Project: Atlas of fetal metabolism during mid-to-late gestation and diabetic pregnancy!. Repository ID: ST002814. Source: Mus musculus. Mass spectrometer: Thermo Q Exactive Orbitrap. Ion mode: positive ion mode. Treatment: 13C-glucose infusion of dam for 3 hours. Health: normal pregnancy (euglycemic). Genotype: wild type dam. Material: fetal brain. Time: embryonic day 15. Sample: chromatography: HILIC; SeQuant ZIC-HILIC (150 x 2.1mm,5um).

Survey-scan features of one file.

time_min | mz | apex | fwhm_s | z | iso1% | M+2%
5.02 | 310.1740 | 2.1e4 | 31 | - | - | -
5.07 | 144.0800 | 2.2e5 | 28 | 1 | 11 | 45
5.07 | 159.0909 | 1.6e5 | 22 | - | - | -
5.07 | 170.0592 | 1.1e5 | 25 | - | - | -
5.07 | 132.0805 | 1.1e5 | 19 | - | - | -
5.07 | 130.0642 | 4.3e4 | 25 | - | - | -
5.07 | 106.0495 | 3.5e4 | 37 | - | - | -
5.07 | 150.0717 | 3.4e4 | 28 | - | - | -
5.07 | 201.0858 | 3.3e4 | 40 | - | - | -
5.07 | 129.0654 | 2.9e4 | 44 | - | - | -
5.07 | 110.0712 | 2.0e4 | 38 | - | - | -
5.12 | 205.0812 | 1.9e5 | 28 | 1 | 10 | -
5.12 | 205.0859 | 9.7e4 | 31 | - | - | -
5.12 | 154.9893 | 9.0e4 | 25 | - | - | -
5.12 | 206.0935 | 7.6e4 | 25 | - | - | -
5.12 | 327.0061 | 6.6e4 | 44 | - | - | -
5.12 | 443.2263 | 5.1e4 | 25 | - | - | -
5.12 | 138.0587 | 4.2e4 | 25 | - | - | -
5.12 | 406.1795 | 3.9e4 | 44 | - | - | -
5.12 | 113.9634 | 3.7e4 | 19 | - | - | -
5.12 | 336.1746 | 3.6e4 | 31 | - | - | -
5.12 | 420.1949 | 3.3e4 | 62 | - | - | -
5.12 | 372.1489 | 3.2e4 | 34 | - | - | -
5.12 | 456.1010 | 3.2e4 | 31 | - | - | -
5.12 | 198.1115 | 2.3e4 | 34 | - | - | -
5.12 | 142.0644 | 2.0e4 | 16 | - | - | -
5.12 | 186.1229 | 2.0e4 | 34 | - | - | -
5.12 | 538.0930 | 1.9e4 | 31 | - | - | -
5.12 | 152.1273 | 1.9e4 | 40 | - | - | -
5.18 | 261.1430 | 1.7e5 | 28 | - | - | -
5.18 | 184.0707 | 1.5e5 | 25 | - | - | -
5.18 | 147.0757 | 9.3e4 | 31 | - | - | -
5.18 | 138.0717 | 7.7e4 | 19 | - | - | -
5.18 | 308.1585 | 5.7e4 | 25 | - | - | -
5.18 | 182.0473 | 4.1e4 | 19 | - | - | -
5.18 | 426.1842 | 3.6e4 | 16 | - | - | -
5.18 | 261.0830 | 3.3e4 | 16 | - | - | -
5.18 | 134.1335 | 3.0e4 | 28 | - | - | -
5.18 | 380.1891 | 3.0e4 | 66 | - | - | -
5.18 | 257.1230 | 2.5e4 | 22 | - | - | -
5.18 | 232.1167 | 2.4e4 | 47 | - | - | -
5.23 | 304.1138 | 1.7e5 | 19 | - | - | -
5.23 | 218.0776 | 1.7e5 | 25 | - | - | -
5.23 | 445.0585 | 7.9e4 | 25 | - | - | -
5.23 | 212.0736 | 6.9e4 | 34 | - | - | -
5.23 | 239.0069 | 6.9e4 | 25 | - | - | -
5.23 | 295.1272 | 6.0e4 | 25 | - | - | -
5.23 | 371.1557 | 4.5e4 | 19 | - | - | -
5.23 | 301.0097 | 4.2e4 | 22 | - | - | -
5.23 | 199.0625 | 4.2e4 | 28 | - | - | -
5.23 | 645.1020 | 3.5e4 | 12 | - | - | -
5.23 | 191.0541 | 3.3e4 | 28 | - | - | -
5.23 | 656.1444 | 3.2e4 | 19 | - | - | -
5.23 | 119.0697 | 2.8e4 | 25 | - | - | -
5.23 | 401.2453 | 2.1e4 | 47 | - | - | -
5.23 | 216.0290 | 2.0e4 | 31 | - | - | -
5.23 | 274.1744 | 1.7e4 | 31 | - | - | -
5.23 | 512.0965 | 1.6e4 | 13 | - | - | -
5.23 | 168.0648 | 1.6e4 | 34 | - | - | -
5.23 | 143.1060 | 1.4e4 | 22 | - | - | -
5.28 | 245.1593 | 1.4e5 | 28 | - | - | -
5.28 | 401.0950 | 1.0e5 | 15 | - | - | -
5.28 | 245.0148 | 6.3e4 | 34 | - | - | -
5.28 | 138.0371 | 6.2e4 | 25 | - | - | -
5.28 | 192.0492 | 5.7e4 | 38 | - | - | -
5.28 | 197.0574 | 4.4e4 | 31 | - | - | -
5.28 | 176.0910 | 3.5e4 | 28 | - | - | -
5.28 | 279.0280 | 3.5e4 | 22 | - | - | -
5.28 | 342.2004 | 3.5e4 | 28 | - | - | -
5.28 | 306.1640 | 3.5e4 | 12 | - | - | -
5.28 | 215.1379 | 3.3e4 | 69 | - | - | -
5.28 | 162.0211 | 2.6e4 | 34 | - | - | -
5.28 | 380.1288 | 2.6e4 | 22 | - | - | -
5.28 | 191.1098 | 2.5e4 | 41 | - | - | -
5.28 | 170.1167 | 2.2e4 | 22 | - | - | -
5.28 | 141.1127 | 2.2e4 | 116 | - | - | -
5.28 | 325.1588 | 2.1e4 | 18 | - | - | -
5.28 | 365.2048 | 2.1e4 | 44 | - | - | -
5.33 | 212.0609 | 1.6e5 | 41 | - | - | -
5.33 | 448.1802 | 1.3e5 | 19 | 1 | 23 | -
5.33 | 164.0910 | 6.1e4 | 81 | - | - | -
5.33 | 466.1172 | 4.9e4 | 15 | - | - | -
5.33 | 217.1535 | 4.6e4 | 31 | - | - | -
5.33 | 348.1398 | 4.5e4 | 15 | - | - | -
5.33 | 282.0817 | 4.2e4 | 22 | - | - | -
5.33 | 244.1164 | 3.8e4 | 31 | - | - | -
5.33 | 134.1003 | 3.8e4 | 28 | - | - | -
5.33 | 278.1330 | 3.7e4 | 15 | - | - | -
5.33 | 138.0740 | 3.0e4 | 15 | - | - | -
5.33 | 235.1164 | 2.7e4 | 56 | - | - | -
5.33 | 238.1269 | 2.3e4 | 22 | - | - | -
5.33 | 186.0752 | 2.1e4 | 25 | - | - | -
5.33 | 74.0967 | 2.0e4 | 62 | - | - | -
5.33 | 188.0906 | 1.8e4 | 50 | - | - | -
5.38 | 222.0960 | 1.6e5 | 34 | - | - | -
5.38 | 224.1116 | 1.4e5 | 31 | - | - | -
5.38 | 212.1042 | 1.1e5 | 53 | - | - | -
5.38 | 158.0440 | 1.0e5 | 22 | - | - | -
5.38 | 212.1109 | 9.4e4 | 31 | - | - | -
5.38 | 238.0731 | 7.5e4 | 25 | - | - | -
5.38 | 197.0524 | 6.8e4 | 25 | - | - | -
5.38 | 212.1165 | 4.9e4 | 25 | - | - | -
5.38 | 359.1825 | 4.7e4 | 18 | - | - | -
5.38 | 396.1062 | 3.4e4 | 12 | - | - | -
5.38 | 117.1019 | 2.3e4 | 47 | - | - | -
5.38 | 429.2428 | 2.2e4 | 34 | - | - | -
5.38 | 268.0834 | 2.1e4 | 18 | - | - | -
5.38 | 112.0373 | 2.0e4 | 19 | - | - | -
5.38 | 301.1487 | 1.9e4 | 28 | - | - | -
5.38 | 159.0643 | 1.8e4 | 16 | - | - | -
5.38 | 217.1785 | 1.5e4 | 25 | - | - | -
5.43 | 214.0977 | 1.6e5 | 66 | 1 | 10 | -
5.43 | 292.1485 | 1.4e5 | 22 | - | - | -
5.43 | 312.1634 | 5.5e4 | 19 | - | - | -
5.43 | 127.0497 | 4.3e4 | 22 | - | - | -
5.43 | 244.1303 | 3.1e4 | 18 | - | - | -
5.43 | 182.1015 | 3.0e4 | 22 | - | - | -
5.43 | 391.1797 | 2.7e4 | 12 | - | - | -
5.43 | 394.1790 | 2.5e4 | 16 | - | - | -
5.43 | 435.2059 | 2.5e4 | 19 | - | - | -
5.43 | 177.0860 | 2.4e4 | 25 | - | - | -
5.43 | 113.0473 | 2.2e4 | 15 | - | - | -
5.43 | 166.1066 | 2.2e4 | 47 | - | - | -
5.43 | 247.1276 | 2.0e4 | 25 | - | - | -
5.43 | 198.1227 | 1.8e4 | 22 | - | - | -
5.43 | 244.1899 | 1.3e4 | 22 | - | - | -
5.48 | 356.2158 | 1.8e5 | 25 | 1 | 20 | -
5.48 | 330.1292 | 1.7e5 | 19 | - | - | -
5.48 | 212.0833 | 1.6e5 | 94 | - | - | -
5.48 | 212.1253 | 1.3e5 | 16 | - | - | -
5.48 | 217.0670 | 1.1e5 | 28 | - | - | -
5.48 | 213.0931 | 9.6e4 | 59 | - | - | -
5.48 | 130.1006 | 9.5e4 | 16 | - | - | -
5.48 | 130.0798 | 7.3e4 | 16 | - | - | -
5.48 | 118.1211 | 7.1e4 | 19 | - | - | -
5.48 | 130.0463 | 6.6e4 | 16 | - | - | -
5.48 | 244.0784 | 6.2e4 | 44 | - | - | -
5.48 | 245.0886 | 6.1e4 | 25 | - | - | -
5.48 | 155.0096 | 4.7e4 | 25 | - | - | -
5.48 | 339.1742 | 4.7e4 | 22 | - | - | -
5.48 | 500.2938 | 3.8e4 | 25 | - | - | -
5.48 | 272.0877 | 3.4e4 | 19 | - | - | -
5.48 | 196.0794 | 2.9e4 | 135 | - | - | -
5.48 | 164.0732 | 2.7e4 | 25 | - | - | -
5.48 | 457.1870 | 2.6e4 | 38 | - | - | -
5.48 | 509.1572 | 2.2e4 | 16 | - | - | -
5.48 | 196.0626 | 2.2e4 | 16 | - | - | -
5.48 | 260.0684 | 2.2e4 | 19 | - | - | -
5.48 | 104.0589 | 2.1e4 | 47 | - | - | -
5.48 | 104.0816 | 1.9e4 | 18 | - | - | -
5.48 | 472.2013 | 1.8e4 | 16 | - | - | -
5.48 | 421.1982 | 1.6e4 | 19 | - | - | -
5.54 | 194.1013 | 1.1e5 | 34 | - | - | -
5.54 | 118.1035 | 7.3e4 | 25 | - | - | -
5.54 | 304.1485 | 7.1e4 | 19 | - | - | -
5.54 | 159.1120 | 6.8e4 | 38 | - | - | -
5.54 | 245.0754 | 4.6e4 | 25 | - | - | -
5.54 | 334.1742 | 4.2e4 | 16 | - | - | -
5.54 | 482.1521 | 2.7e4 | 19 | - | - | -
5.54 | 172.0360 | 2.0e4 | 16 | - | - | -
5.54 | 422.1814 | 1.8e4 | 13 | - | - | -
5.54 | 288.2014 | 1.8e4 | 19 | - | - | -
5.59 | 84.0810 | 1.9e5 | 22 | - | - | -
5.59 | 118.1015 | 1.8e5 | 19 | 1 | 11 | -
5.59 | 130.0705 | 1.3e5 | 19 | - | - | -
5.59 | 130.0908 | 9.6e4 | 22 | - | - | -
5.59 | 395.1400 | 9.0e4 | 16 | - | - | -
5.59 | 244.1097 | 9.0e4 | 22 | 1 | 17 | -
5.59 | 300.1899 | 7.1e4 | 19 | - | - | -
5.59 | 131.0828 | 6.7e4 | 13 | - | - | -
5.59 | 368.2157 | 6.4e4 | 22 | - | - | -
5.59 | 477.1596 | 6.3e4 | 31 | - | - | -
5.59 | 269.1340 | 6.2e4 | 16 | - | - | -
5.59 | 378.1307 | 6.1e4 | 41 | - | - | -
5.59 | 216.1219 | 5.4e4 | 32 | - | - | -
5.59 | 478.1442 | 4.9e4 | 25 | - | - | -
5.59 | 176.1273 | 4.8e4 | 72 | - | - | -
5.59 | 196.0958 | 4.1e4 | 25 | - | - | -
5.59 | 352.1690 | 4.1e4 | 19 | - | - | -
5.59 | 212.1351 | 3.8e4 | 16 | - | - | -
5.59 | 212.0521 | 3.8e4 | 47 | - | - | -
5.59 | 266.1223 | 3.7e4 | 28 | - | - | -
5.59 | 162.0493 | 3.4e4 | 22 | - | - | -
5.59 | 130.1058 | 3.2e4 | 16 | - | - | -
5.59 | 384.1775 | 2.5e4 | 19 | - | - | -
5.59 | 374.2114 | 2.2e4 | 16 | - | - | -
5.59 | 439.2082 | 2.0e4 | 16 | - | - | -
5.59 | 72.0878 | 1.7e4 | 16 | - | - | -
5.59 | 400.1126 | 1.7e4 | 13 | - | - | -
5.59 | 280.1607 | 1.4e4 | 13 | - | - | -
5.64 | 281.1340 | 1.2e5 | 19 | - | - | -
5.64 | 413.1756 | 6.0e4 | 19 | - | - | -
5.64 | 244.1276 | 5.3e4 | 32 | - | - | -
5.64 | 171.0888 | 5.1e4 | 25 | - | - | -
5.64 | 283.0310 | 3.0e4 | 22 | - | - | -
5.64 | 259.1638 | 2.8e4 | 13 | - | - | -
5.64 | 200.1206 | 2.8e4 | 19 | - | - | -
5.64 | 235.0914 | 2.6e4 | 22 | - | - | -
5.64 | 174.0493 | 2.2e4 | 13 | - | - | -
5.64 | 222.1073 | 2.2e4 | 19 | - | - | -
